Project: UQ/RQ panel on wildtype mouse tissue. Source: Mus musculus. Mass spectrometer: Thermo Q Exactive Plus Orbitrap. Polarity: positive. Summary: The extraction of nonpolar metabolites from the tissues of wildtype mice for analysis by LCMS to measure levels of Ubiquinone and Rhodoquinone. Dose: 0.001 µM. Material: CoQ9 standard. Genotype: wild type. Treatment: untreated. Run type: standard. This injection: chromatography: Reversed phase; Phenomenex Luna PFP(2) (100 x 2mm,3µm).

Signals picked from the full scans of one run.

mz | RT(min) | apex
600.5 | 1.08 | 1.4e4
601.5 | 1.09 | 1.5e4
629.5 | 1.09 | 4.1e4
772.6 | 1.09 | 1.2e4
605.5 | 1.09 | 1.0e4
762.6 | 1.10 | 6.4e4
607.5 | 1.11 | 2.2e4
610.2 | 1.11 | 1.8e4
625.5 | 1.11 | 1.6e4
603.5 | 1.12 | 2.3e4
601.5 | 1.12 | 1.9e4
608.0 | 1.12 | 1.9e4
605.5 | 1.12 | 9.9e3
625.5 | 1.13 | 1.5e4
762.6 | 1.13 | 6.2e4
625.5 | 1.14 | 1.6e4
605.5 | 1.14 | 1.1e4
603.5 | 1.15 | 2.2e4
629.5 | 1.15 | 4.3e4
658.5 | 1.15 | 1.1e4
680.5 | 1.15 | 1.6e4
709.5 | 1.15 | 1.1e4
630.5 | 1.16 | 1.7e4
603.5 | 1.17 | 2.0e4
909.5 | 1.17 | 4.0e4
652.5 | 1.17 | 9.3e3
605.5 | 1.18 | 1.0e4
636.5 | 1.18 | 2.3e4
637.0 | 1.18 | 1.7e4
630.6 | 1.19 | 1.6e4
610.2 | 1.20 | 1.9e4
629.5 | 1.20 | 4.7e4
925.5 | 1.20 | 1.4e4
601.5 | 1.20 | 1.8e4
605.5 | 1.21 | 1.1e4
817.7 | 1.21 | 9.5e3
614.5 | 1.21 | 1.2e4
603.5 | 1.21 | 2.2e4
817.7 | 1.22 | 9.6e3
625.5 | 1.22 | 1.6e4
816.7 | 1.23 | 3.4e4
605.5 | 1.23 | 9.6e3
629.5 | 1.24 | 4.4e4
909.5 | 1.24 | 3.6e4
601.5 | 1.24 | 1.9e4
605.5 | 1.24 | 9.3e3
909.5 | 1.25 | 3.8e4
838.6 | 1.25 | 1.1e4
666.0 | 1.26 | 1.5e4
629.5 | 1.26 | 4.4e4
734.6 | 1.26 | 4.2e4
909.5 | 1.26 | 3.6e4
665.5 | 1.27 | 2.0e4
625.5 | 1.27 | 1.6e4
603.5 | 1.27 | 2.2e4
817.7 | 1.27 | 1.0e4
626.5 | 1.28 | 9.5e3
758.2 | 1.29 | 2.0e4
909.5 | 1.29 | 3.6e4
817.7 | 1.29 | 9.6e3
629.5 | 1.30 | 4.6e4
684.2 | 1.30 | 2.7e4
604.5 | 1.30 | 1.1e4
708.5 | 1.30 | 1.4e4
817.7 | 1.31 | 1.1e4
630.6 | 1.32 | 1.7e4
605.5 | 1.32 | 9.1e3
601.5 | 1.32 | 1.7e4
610.2 | 1.32 | 1.9e4
603.5 | 1.33 | 2.1e4
621.4 | 1.34 | 1.1e4
601.5 | 1.35 | 1.8e4
817.7 | 1.35 | 9.8e3
762.6 | 1.36 | 6.7e4
605.5 | 1.36 | 9.3e3
695.0 | 1.36 | 1.2e4
604.5 | 1.37 | 9.1e3
625.5 | 1.37 | 1.5e4
909.5 | 1.37 | 4.0e4
694.5 | 1.38 | 1.6e4
817.7 | 1.38 | 1.1e4
605.5 | 1.40 | 9.8e3
630.6 | 1.41 | 1.7e4
672.5 | 1.41 | 1.0e4
909.5 | 1.42 | 3.7e4
603.5 | 1.42 | 2.5e4
625.5 | 1.42 | 1.6e4
774.6 | 1.42 | 1.9e4
817.7 | 1.43 | 9.4e3
603.5 | 1.43 | 2.3e4
625.5 | 1.44 | 1.6e4
762.6 | 1.45 | 6.5e4
909.5 | 1.45 | 3.6e4
629.5 | 1.46 | 4.9e4
762.6 | 1.46 | 6.1e4
603.5 | 1.47 | 2.1e4
909.5 | 1.47 | 3.2e4
838.6 | 1.47 | 1.2e4
909.5 | 1.48 | 3.3e4
724.0 | 1.49 | 1.1e4
723.5 | 1.49 | 1.2e4
603.5 | 1.49 | 2.2e4
626.5 | 1.50 | 9.3e3
734.6 | 1.50 | 3.2e4
817.7 | 1.50 | 9.9e3
603.5 | 1.51 | 2.1e4
602.5 | 1.51 | 9.2e3
838.6 | 1.51 | 1.2e4
909.5 | 1.51 | 3.6e4
817.7 | 1.51 | 1.1e4
603.5 | 1.53 | 2.0e4
663.5 | 1.53 | 3.1e4
605.5 | 1.53 | 9.8e3
734.6 | 1.53 | 3.7e4
625.5 | 1.53 | 1.6e4
602.5 | 1.53 | 9.8e3
644.5 | 1.54 | 1.1e4
604.5 | 1.54 | 1.1e4
603.5 | 1.55 | 2.3e4
790.6 | 1.57 | 3.0e4
838.6 | 1.58 | 1.5e4
605.5 | 1.58 | 9.8e3
791.6 | 1.58 | 1.1e4
816.7 | 1.59 | 3.3e4
625.5 | 1.60 | 1.4e4
792.6 | 1.60 | 1.1e4
909.5 | 1.61 | 3.8e4
605.5 | 1.61 | 9.9e3
663.5 | 1.61 | 3.2e4
625.5 | 1.61 | 1.3e4
838.6 | 1.61 | 1.0e4
604.5 | 1.61 | 9.0e3
734.6 | 1.62 | 3.7e4
909.5 | 1.62 | 3.6e4
762.6 | 1.63 | 6.6e4
817.7 | 1.63 | 9.5e3
814.7 | 1.64 | 4.4e4
862.6 | 1.64 | 1.3e4
603.5 | 1.64 | 2.2e4
610.2 | 1.65 | 1.9e4
817.7 | 1.65 | 9.1e3
909.5 | 1.65 | 3.8e4
769.6 | 1.65 | 1.1e4
759.6 | 1.66 | 5.1e4
814.7 | 1.66 | 4.6e4
651.5 | 1.66 | 1.8e4
605.5 | 1.66 | 1.2e4
630.6 | 1.67 | 1.8e4
817.7 | 1.67 | 1.1e4
909.5 | 1.68 | 3.7e4
605.5 | 1.68 | 1.0e4
603.5 | 1.68 | 2.2e4
625.5 | 1.68 | 1.4e4
909.5 | 1.69 | 3.6e4
652.5 | 1.69 | 9.2e3
816.7 | 1.70 | 3.6e4
625.5 | 1.70 | 1.5e4
814.7 | 1.70 | 4.5e4
603.5 | 1.70 | 2.2e4
605.5 | 1.71 | 9.7e3
603.5 | 1.71 | 2.1e4
782.6 | 1.73 | 4.3e4
603.5 | 1.73 | 2.1e4
625.5 | 1.73 | 1.8e4
790.6 | 1.73 | 2.7e4
814.7 | 1.75 | 4.1e4
907.6 | 1.75 | 1.4e4
605.5 | 1.76 | 1.1e4
909.5 | 1.76 | 4.1e4
817.7 | 1.76 | 1.0e4
905.6 | 1.76 | 5.8e4
619.5 | 1.76 | 1.1e4
603.5 | 1.77 | 2.6e4
814.7 | 1.77 | 3.4e4
629.5 | 1.77 | 5.5e4
910.5 | 1.77 | 2.4e4
905.6 | 1.78 | 6.3e4
625.5 | 1.78 | 1.4e4
604.5 | 1.78 | 1.0e4
814.7 | 1.79 | 3.4e4
601.5 | 1.79 | 2.2e4
605.5 | 1.79 | 1.2e4
909.5 | 1.79 | 4.2e4
790.6 | 1.79 | 2.3e4
604.5 | 1.79 | 1.0e4
629.5 | 1.80 | 5.7e4
605.5 | 1.80 | 1.0e4
651.5 | 1.80 | 2.0e4
816.7 | 1.81 | 3.4e4
734.6 | 1.82 | 3.2e4
814.7 | 1.82 | 3.9e4
630.6 | 1.82 | 2.0e4
824.6 | 1.82 | 9.6e3
909.5 | 1.83 | 4.2e4
781.6 | 1.83 | 1.1e4
625.5 | 1.84 | 1.5e4
629.5 | 1.84 | 5.2e4
931.5 | 1.84 | 1.2e4
663.5 | 1.85 | 3.3e4
625.5 | 1.85 | 1.5e4
877.6 | 1.85 | 1.0e4
839.6 | 1.85 | 1.0e4
629.5 | 1.85 | 5.1e4
605.5 | 1.85 | 1.2e4
606.5 | 1.86 | 1.3e4
610.2 | 1.86 | 1.4e4
679.5 | 1.86 | 1.5e4
944.5 | 1.86 | 1.0e4
686.5 | 1.87 | 1.7e4
657.5 | 1.87 | 1.7e4
636.0 | 1.87 | 1.6e4
658.0 | 1.87 | 1.5e4
614.0 | 1.87 | 1.2e4
730.5 | 1.87 | 1.1e4
613.5 | 1.87 | 1.8e4
709.0 | 1.87 | 9.7e3
635.5 | 1.87 | 2.1e4
926.5 | 1.87 | 1.5e4
665.0 | 1.87 | 1.1e4
643.0 | 1.87 | 1.0e4
943.5 | 1.87 | 9.5e3
941.5 | 1.87 | 1.2e4
642.5 | 1.87 | 1.2e4
870.6 | 1.88 | 1.1e4
925.5 | 1.89 | 3.2e4
927.5 | 1.89 | 1.3e4
625.5 | 1.90 | 9.4e3
629.5 | 1.90 | 3.6e4
813.7 | 1.91 | 3.9e4
762.6 | 1.91 | 5.8e4
813.7 | 1.92 | 3.9e4
838.6 | 1.92 | 1.1e4
625.5 | 1.92 | 1.2e4
817.7 | 1.93 | 9.2e3
909.5 | 1.93 | 3.0e4
862.6 | 1.94 | 1.3e4
762.6 | 1.95 | 6.4e4
605.5 | 1.95 | 9.6e3
603.5 | 1.96 | 1.9e4
625.5 | 1.96 | 1.2e4
625.5 | 1.98 | 1.3e4
605.5 | 1.98 | 1.0e4
603.5 | 1.99 | 2.2e4
602.5 | 1.99 | 9.5e3
603.5 | 2.00 | 2.0e4
817.7 | 2.00 | 1.0e4
605.5 | 2.00 | 9.3e3
603.5 | 2.02 | 1.8e4
625.5 | 2.02 | 1.3e4
651.5 | 2.02 | 1.3e4
816.7 | 2.03 | 2.9e4
909.5 | 2.04 | 3.4e4
603.5 | 2.04 | 2.4e4
838.6 | 2.05 | 1.1e4
762.6 | 2.05 | 6.4e4
817.7 | 2.05 | 9.4e3
652.5 | 2.05 | 9.2e3
603.5 | 2.06 | 2.1e4
763.6 | 2.06 | 2.1e4
839.6 | 2.07 | 9.4e3
605.6 | 2.07 | 1.0e4
762.6 | 2.07 | 5.7e4
625.5 | 2.08 | 1.3e4
762.6 | 2.10 | 6.0e4
839.6 | 2.10 | 1.1e4
625.5 | 2.10 | 1.3e4
605.5 | 2.11 | 9.9e3
838.6 | 2.11 | 1.1e4
629.5 | 2.12 | 4.6e4
605.5 | 2.12 | 1.1e4
817.7 | 2.12 | 9.1e3
909.5 | 2.12 | 2.9e4
604.5 | 2.13 | 9.8e3
816.7 | 2.13 | 3.0e4
625.5 | 2.14 | 1.4e4
909.5 | 2.15 | 3.1e4
839.6 | 2.15 | 9.6e3
762.6 | 2.15 | 6.0e4
816.7 | 2.15 | 3.1e4
759.6 | 2.15 | 4.2e4
605.5 | 2.15 | 1.0e4
629.5 | 2.16 | 4.6e4
603.5 | 2.18 | 2.0e4
625.5 | 2.19 | 1.4e4
909.5 | 2.19 | 3.0e4
759.6 | 2.20 | 4.5e4
887.6 | 2.20 | 7.1e4
603.5 | 2.20 | 1.9e4
762.6 | 2.20 | 5.8e4
605.5 | 2.20 | 1.2e4
909.5 | 2.21 | 2.8e4
817.7 | 2.21 | 1.0e4
604.5 | 2.21 | 9.2e3
603.5 | 2.22 | 1.8e4
625.5 | 2.23 | 1.1e4
838.6 | 2.23 | 1.1e4
603.5 | 2.24 | 2.0e4
625.5 | 2.25 | 1.4e4
625.5 | 2.26 | 1.4e4
641.4 | 2.26 | 1.1e4
817.7 | 2.27 | 1.0e4
604.5 | 2.27 | 9.5e3
605.5 | 2.27 | 9.3e3
762.6 | 2.29 | 6.1e4
625.5 | 2.30 | 1.2e4
811.6 | 2.31 | 4.9e4
909.5 | 2.31 | 3.4e4
762.6 | 2.32 | 6.0e4
625.5 | 2.32 | 1.4e4
629.5 | 2.32 | 4.8e4
734.6 | 2.33 | 3.6e4
625.5 | 2.36 | 2.0e4
887.6 | 2.36 | 7.1e4
603.5 | 2.37 | 1.9e4
601.5 | 2.37 | 4.3e4
641.4 | 2.37 | 3.3e4
886.6 | 2.37 | 1.5e4
877.6 | 2.37 | 1.5e4
604.5 | 2.37 | 1.4e4
773.5 | 2.37 | 1.2e4
642.4 | 2.37 | 1.2e4
854.6 | 2.37 | 1.2e4
718.7 | 2.37 | 1.1e4
909.5 | 2.38 | 2.8e4
611.2 | 2.38 | 1.0e4
605.5 | 2.38 | 9.1e3
709.5 | 2.39 | 1.4e4
680.5 | 2.39 | 2.7e4
603.5 | 2.39 | 2.0e4
909.5 | 2.39 | 2.9e4
762.6 | 2.40 | 6.2e4
735.6 | 2.40 | 1.7e4
817.7 | 2.40 | 1.0e4
620.4 | 2.40 | 1.7e4
605.5 | 2.41 | 9.3e3
817.7 | 2.42 | 1.1e4
909.5 | 2.43 | 3.3e4
610.2 | 2.43 | 1.7e4
762.6 | 2.43 | 5.8e4
816.7 | 2.44 | 3.4e4
626.5 | 2.44 | 9.5e3
652.5 | 2.44 | 9.4e3
762.6 | 2.45 | 6.0e4
605.5 | 2.45 | 1.1e4
839.6 | 2.45 | 9.3e3
909.5 | 2.45 | 2.9e4
817.7 | 2.45 | 1.0e4
603.5 | 2.45 | 2.1e4
759.6 | 2.46 | 4.8e4
685.2 | 2.47 | 2.0e4
605.5 | 2.47 | 9.8e3
909.5 | 2.47 | 3.3e4
762.6 | 2.48 | 6.3e4
760.2 | 2.48 | 1.6e4
766.5 | 2.48 | 1.3e4
909.5 | 2.49 | 3.1e4
762.6 | 2.49 | 6.1e4
839.6 | 2.49 | 9.1e3
641.4 | 2.49 | 2.2e4
685.4 | 2.49 | 2.0e4
669.4 | 2.49 | 1.9e4
625.4 | 2.49 | 1.8e4
729.4 | 2.49 | 1.7e4
910.5 | 2.50 | 1.9e4
605.5 | 2.50 | 9.6e3
651.5 | 2.52 | 1.6e4
629.5 | 2.52 | 5.1e4
909.5 | 2.52 | 2.8e4
762.6 | 2.53 | 6.1e4
605.5 | 2.53 | 1.1e4
686.2 | 2.54 | 1.7e4
603.5 | 2.54 | 2.2e4
817.7 | 2.55 | 9.8e3
604.5 | 2.55 | 9.7e3
605.5 | 2.56 | 1.2e4
909.5 | 2.56 | 3.2e4
833.2 | 2.57 | 1.1e4
603.5 | 2.57 | 2.2e4
766.5 | 2.57 | 1.2e4
603.5 | 2.58 | 1.9e4
605.5 | 2.60 | 1.0e4
762.6 | 2.60 | 6.4e4
909.5 | 2.61 | 2.8e4
603.5 | 2.61 | 2.2e4
763.6 | 2.61 | 2.1e4
817.7 | 2.62 | 1.2e4
838.6 | 2.62 | 1.2e4
625.5 | 2.63 | 1.6e4
909.5 | 2.64 | 2.8e4
619.5 | 2.64 | 1.1e4
605.5 | 2.65 | 9.7e3
651.5 | 2.66 | 1.4e4
801.7 | 2.66 | 3.2e4
603.5 | 2.67 | 1.9e4
838.6 | 2.68 | 1.1e4
605.5 | 2.68 | 1.1e4
605.5 | 2.69 | 9.5e3
766.5 | 2.70 | 1.1e4
625.5 | 2.72 | 1.6e4
909.5 | 2.72 | 2.7e4
